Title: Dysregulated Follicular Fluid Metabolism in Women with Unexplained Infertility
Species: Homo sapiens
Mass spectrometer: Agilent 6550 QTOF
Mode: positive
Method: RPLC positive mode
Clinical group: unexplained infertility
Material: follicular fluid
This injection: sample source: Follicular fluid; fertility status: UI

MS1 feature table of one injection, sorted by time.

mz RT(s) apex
370.875 1060 6.1e2
400.854 1060 3.5e2
274.979 1063 1.8e3
123.042 1063 1.6e3
329.025 1063 1.3e3
128.068 1063 1.2e3
302.955 1063 5.4e2
237.064 1063 4.6e2
436.848 1063 3.8e2
128.997 1064 1.3e3
114.054 1064 1.1e3
146.058 1064 9.6e2
189.066 1064 7.4e2
227.074 1064 6.2e2
317.963 1064 5.4e2
169.082 1064 5.4e2
333.020 1065 1.2e3
150.940 1065 1.0e3
136.038 1065 9.0e2
335.035 1065 8.6e2
434.852 1065 8.4e2
141.089 1065 6.7e2
258.964 1065 6.2e2
334.908 1065 5.6e2
231.022 1065 5.6e2
216.060 1065 5.3e2
357.056 1065 4.0e2
360.865 1065 3.8e2
172.004 1066 3.4e3
186.999 1066 1.3e3
168.060 1066 1.1e3
378.935 1066 7.6e2
281.091 1066 4.8e2
105.952 1066 4.7e2
377.891 1066 4.5e2
221.149 1066 3.2e2
171.057 1069 7.2e2
146.977 1069 6.9e2
170.020 1069 6.0e2
131.980 1069 5.9e2
